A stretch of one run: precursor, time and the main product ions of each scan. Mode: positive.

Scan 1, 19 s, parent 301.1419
peak	Product m/z	I
1	70.056	13
2	91.931	45
3	102.092	20
4	106.065	76
5	118.149	11
6	154.879	14
7	202.769	13
8	301.141	1000

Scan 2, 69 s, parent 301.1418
peak	Product m/z	I
1	55.977	13
2	70.963	12
3	78.060	13
4	91.930	60
5	97.985	13
6	98.085	14
7	102.092	56
8	106.066	137
9	164.201	13
10	301.142	1000

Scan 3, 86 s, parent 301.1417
peak	Product m/z	I
1	50.915	10
2	69.933	10
3	74.100	10
4	91.933	48
5	93.120	11
6	102.092	16
7	106.066	72
8	143.190	13
9	144.904	13
10	147.887	12
11	182.029	13
12	191.916	12
13	301.142	1000

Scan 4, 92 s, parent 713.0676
peak	Product m/z	I
1	71.038	237
2	88.064	132
3	111.092	43
4	177.044	871
5	179.041	1000
6	181.037	233
7	264.990	47
8	266.755	36
9	283.050	442
10	285.047	862
11	287.044	406
12	310.669	38
13	336.055	182
14	338.051	623
15	340.047	539
16	342.044	52
17	354.929	42
18	391.051	48
19	393.050	143
20	446.051	35
21	625.020	62
22	669.008	78

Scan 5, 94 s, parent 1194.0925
peak	Product m/z	I
1	91.932	145
2	151.964	60
3	177.044	341
4	179.042	131
5	223.816	64
6	283.052	286
7	285.047	375
8	287.045	328
9	336.054	141
10	338.048	781
11	340.047	634
12	391.054	334
13	393.051	136
14	395.049	66
15	423.334	67
16	430.696	73
17	444.058	229
18	446.054	324
19	711.065	622
20	713.067	1000
21	715.066	379
22	716.072	84
23	717.066	117
24	819.073	287
25	821.073	255
26	990.758	77
27	1137.918	82

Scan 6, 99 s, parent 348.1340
peak	Product m/z	I
1	59.061	449
2	88.113	1000
3	89.116	32

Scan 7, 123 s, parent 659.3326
peak	Product m/z	I
1	95.025	92
2	105.070	122
3	113.035	365
4	141.066	1000
5	142.070	26
6	245.128	209

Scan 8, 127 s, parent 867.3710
peak	Product m/z	I
1	437.193	110
2	453.168	1000
3	454.171	138

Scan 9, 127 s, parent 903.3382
peak	Product m/z	I
1	98.976	174
2	116.987	60
3	119.086	20
4	124.992	95
5	143.002	363
6	161.012	122
7	185.012	154
8	251.060	72
9	259.065	57
10	277.075	101
11	453.159	133
12	454.167	20
13	471.170	221
14	489.134	1000
15	490.137	131

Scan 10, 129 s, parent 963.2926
peak	Product m/z	I
1	91.935	65
2	119.086	92
3	143.001	55
4	156.934	65
5	161.012	64
6	182.949	223
7	184.947	83
8	200.960	198
9	202.956	101
10	333.053	62
11	377.173	75
12	437.190	69
13	441.124	49
14	511.118	1000
15	512.119	419
16	513.116	594
17	514.115	112
18	529.121	56
19	547.094	86
20	549.095	451

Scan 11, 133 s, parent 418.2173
peak	Product m/z	I
1	91.055	36
2	107.086	31
3	119.086	1000
4	120.089	695
5	121.093	188
6	135.081	35
7	136.084	31

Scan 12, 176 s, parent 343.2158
peak	Product m/z	I
1	59.061	1000
2	91.931	27
3	105.034	56
4	163.075	41
5	301.141	328
6	302.145	146

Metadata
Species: Homo sapiens
Instrument: Q-Exactive
Preparation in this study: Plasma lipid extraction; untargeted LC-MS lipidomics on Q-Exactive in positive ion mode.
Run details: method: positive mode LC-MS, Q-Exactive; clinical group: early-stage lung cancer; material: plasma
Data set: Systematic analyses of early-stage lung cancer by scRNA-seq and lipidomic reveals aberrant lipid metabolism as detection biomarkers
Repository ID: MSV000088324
